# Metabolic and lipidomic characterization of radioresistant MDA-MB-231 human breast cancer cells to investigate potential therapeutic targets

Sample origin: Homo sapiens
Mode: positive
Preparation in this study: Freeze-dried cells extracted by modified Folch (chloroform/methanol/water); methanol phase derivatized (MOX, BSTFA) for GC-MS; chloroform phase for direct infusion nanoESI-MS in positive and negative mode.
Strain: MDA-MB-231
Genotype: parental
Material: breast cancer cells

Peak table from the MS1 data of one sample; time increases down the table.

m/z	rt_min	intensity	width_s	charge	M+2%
612.9	0.63	2.0e4	9	-	-
1009.8	0.63	3.7e4	6	-	-
608.7	0.63	2.8e4	7	-	-
770.5	0.63	2.1e4	5	-	-
564.4	0.63	2.7e4	6	-	-
799.3	0.63	2.0e4	12	-	-
615.0	0.63	1.8e4	7	-	-
895.5	0.64	3.5e4	5	-	-
986.4	0.64	3.1e4	7	-	-
593.9	0.64	2.7e4	2	-	-
706.7	0.64	2.7e4	1	-	-
744.5	0.64	1.9e4	6	-	-
826.8	0.64	1.8e4	4	1	-
894.2	0.64	1.8e4	2	-	-
987.0	0.64	1.8e4	1	-	-
586.9	0.64	1.7e4	1	-	-
607.5	0.64	1.7e4	6	-	-
564.1	0.64	3.6e4	2	-	-
734.7	0.64	3.4e4	2	-	-
718.5	0.64	3.1e4	4	1	-
748.6	0.64	2.6e4	6	1	-
780.5	0.64	2.2e4	6	-	-
617.5	0.64	1.9e4	1	-	-
823.7	0.64	1.9e4	7	-	-
610.7	0.64	2.9e4	7	-	-
985.6	0.64	2.4e4	4	1	-
585.1	0.64	2.4e4	9	-	-
562.7	0.64	2.4e4	1	-	-
768.3	0.64	2.3e4	6	1	-
832.8	0.64	2.2e4	2	-	-
1044.1	0.64	1.8e4	8	-	-
759.1	0.64	3.4e4	10	-	-
758.0	0.64	2.7e4	3	-	-
816.3	0.64	2.7e4	11	-	-
504.4	0.64	1.7e4	1	-	-
584.7	0.64	2.0e4	4	-	-
1156.8	0.64	1.9e4	1	-	-
522.3	0.64	1.9e4	11	-	-
576.9	0.65	2.9e4	3	-	-
626.9	0.65	2.1e4	7	-	-
531.8	0.65	2.1e4	2	-	-
686.1	0.65	2.1e4	12	-	-
805.7	0.65	1.9e4	1	-	-
1032.6	0.65	1.9e4	1	-	-
1158.1	0.65	1.8e4	1	-	-
1053.9	0.65	1.8e4	1	-	-
748.7	0.65	1.7e4	1	-	-
1168.3	0.65	2.6e4	7	-	-
1032.2	0.65	2.4e4	1	-	-
1037.6	0.65	2.2e4	11	-	-
776.2	0.65	2.1e4	6	-	-
808.1	0.65	2.1e4	3	-	-
1034.2	0.65	2.1e4	9	-	-
809.7	0.65	2.0e4	3	-	-
690.3	0.65	1.9e4	1	-	-
721.0	0.65	1.9e4	3	-	-
1008.3	0.65	1.7e4	9	-	-
1013.9	0.65	3.7e4	3	1	-
720.7	0.65	3.1e4	1	-	-
719.5	0.65	2.0e4	5	-	-
685.0	0.65	2.0e4	6	-	-
579.7	0.65	1.9e4	1	-	-
1037.9	0.65	1.8e4	4	-	-
1083.2	0.65	1.7e4	1	-	-
480.7	0.65	1.7e4	3	-	-
679.8	0.65	1.7e4	6	-	-
1041.9	0.65	2.4e4	4	1	-
823.0	0.65	2.3e4	6	-	-
609.7	0.65	2.0e4	7	-	-
1014.3	0.65	3.6e4	7	-	-
813.4	0.65	2.2e4	8	-	-
776.4	0.65	2.1e4	2	-	-
818.3	0.66	3.8e4	7	-	-
783.7	0.66	2.6e4	3	-	-
814.9	0.66	2.2e4	2	-	-
1038.5	0.66	2.1e4	4	-	-
810.1	0.66	1.8e4	1	-	-
600.7	0.66	1.7e4	1	-	-
595.1	0.66	2.8e4	1	-	-
734.3	0.66	2.3e4	1	1	-
791.5	0.66	2.2e4	1	-	-
823.3	0.66	2.1e4	3	-	-
1088.6	0.66	2.0e4	10	1	-
591.9	0.66	1.7e4	2	-	-
810.6	0.66	2.6e4	6	-	-
592.8	0.66	2.3e4	11	-	-
808.8	0.66	2.3e4	4	-	-
811.4	0.66	2.2e4	10	-	-
830.5	0.66	1.8e4	1	-	-
762.2	0.66	3.1e4	1	-	-
985.2	0.66	2.4e4	4	-	-
820.8	0.66	2.3e4	6	-	-
537.2	0.66	2.2e4	5	-	-
684.1	0.66	1.9e4	9	-	-
1130.4	0.66	1.8e4	3	-	-
706.5	0.66	3.0e4	4	-	-
833.3	0.66	2.7e4	7	-	-
836.4	0.66	1.7e4	6	-	-
718.6	0.67	2.7e4	4	-	-
735.5	0.67	1.9e4	5	-	-
790.9	0.67	2.1e4	11	-	-
1169.3	0.67	2.1e4	9	1	-
809.9	0.67	2.0e4	4	-	-
777.5	0.67	1.7e4	2	-	-
1034.4	0.67	2.5e4	4	-	-
833.1	0.67	2.4e4	6	-	-
594.0	0.67	2.1e4	1	-	-
1153.9	0.67	1.8e4	1	-	-
796.1	0.67	2.2e4	6	-	-
1028.0	0.67	1.8e4	3	-	-
578.8	0.67	3.7e4	9	1	-
575.9	0.67	2.1e4	2	-	-
719.6	0.68	2.3e4	9	-	-
598.7	0.68	2.2e4	4	-	-
782.3	0.68	2.2e4	1	-	-
596.2	0.68	1.7e4	3	-	-
1071.7	0.68	1.7e4	3	-	-
705.5	0.68	1.7e4	3	-	-
896.2	0.68	2.9e4	4	-	-
1039.0	0.68	2.0e4	7	-	-
685.1	0.68	1.9e4	5	-	-
1039.4	0.68	1.9e4	6	-	-
687.1	0.68	1.8e4	17	-	-
625.0	0.68	1.8e4	6	-	-
821.7	0.68	1.7e4	3	-	-
1010.2	0.68	3.8e4	3	-	-
703.6	0.68	2.6e4	8	-	-
703.7	0.68	2.5e4	1	-	-
811.5	0.68	2.3e4	2	-	-
748.6	0.68	2.1e4	4	-	-
707.5	0.68	1.7e4	4	-	-
762.6	0.68	3.6e4	7	-	-
614.9	0.68	2.1e4	2	-	-
719.4	0.68	1.9e4	5	-	-
1061.1	0.68	1.8e4	1	-	-
747.2	0.68	1.8e4	6	-	-
537.5	0.69	2.3e4	2	-	-
792.3	0.69	2.3e4	2	-	-
1072.2	0.69	2.0e4	11	-	-
522.6	0.69	1.9e4	6	-	-
577.6	0.69	1.9e4	3	-	-
598.3	0.69	2.0e4	11	-	-
813.5	0.69	1.7e4	7	-	-
704.6	0.69	2.3e4	3	-	-
706.3	0.69	2.2e4	1	-	-
537.1	0.69	1.9e4	3	-	-
832.0	0.69	1.9e4	8	-	-
772.6	0.69	1.9e4	10	-	-
1033.3	0.69	1.8e4	23	-	-
720.8	0.69	3.6e4	2	-	-
744.5	0.69	2.2e4	3	-	-
763.1	0.69	2.2e4	2	-	-
1168.2	0.69	1.8e4	3	-	-
612.0	0.69	2.3e4	2	-	-
825.5	0.69	2.1e4	6	-	-
766.5	0.69	2.0e4	3	-	-
1129.7	0.69	1.8e4	3	-	-
504.7	0.69	1.7e4	4	-	-
835.5	0.69	1.7e4	3	-	-
774.8	0.70	2.6e4	12	-	-
671.6	0.70	2.0e4	3	-	-
1058.1	0.70	1.9e4	4	-	-
1071.9	0.70	1.9e4	14	-	-
733.5	0.70	3.6e4	4	-	-
774.6	0.70	2.9e4	6	-	-
791.3	0.70	2.3e4	3	-	-
1041.6	0.70	2.1e4	10	-	-
1026.7	0.70	1.9e4	3	-	-
798.6	0.70	2.5e4	1	-	-
585.0	0.70	2.4e4	11	1	-
794.8	0.70	2.2e4	7	-	-
593.9	0.70	2.1e4	3	-	-
1071.4	0.70	1.8e4	4	-	-
945.1	0.70	1.7e4	7	-	-
822.3	0.70	1.7e4	9	-	-
578.3	0.70	3.7e4	5	-	-
610.9	0.70	3.5e4	9	-	-
747.5	0.70	2.5e4	7	-	-
834.1	0.70	2.3e4	21	-	-
841.3	0.70	2.1e4	3	-	-
532.1	0.71	2.9e4	3	-	-
577.9	0.71	2.4e4	9	-	-
896.7	0.71	2.2e4	7	-	-
828.4	0.71	2.0e4	3	-	-
509.0	0.71	1.8e4	1	-	-
817.1	0.71	3.6e4	5	-	-
718.4	0.71	2.7e4	3	-	-
810.5	0.71	2.5e4	5	1	-
721.3	0.71	2.5e4	1	-	-
797.5	0.71	2.4e4	4	-	-
1168.3	0.71	2.2e4	6	-	-
590.7	0.71	2.0e4	2	-	-
776.0	0.71	1.9e4	6	-	-
1169.6	0.71	1.7e4	2	1	-
706.5	0.71	2.8e4	4	1	-
798.2	0.71	2.5e4	3	-	-
794.6	0.71	2.4e4	12	-	-
774.1	0.71	2.1e4	3	-	-
1058.8	0.71	1.9e4	2	-	-
565.2	0.71	1.9e4	10	-	-
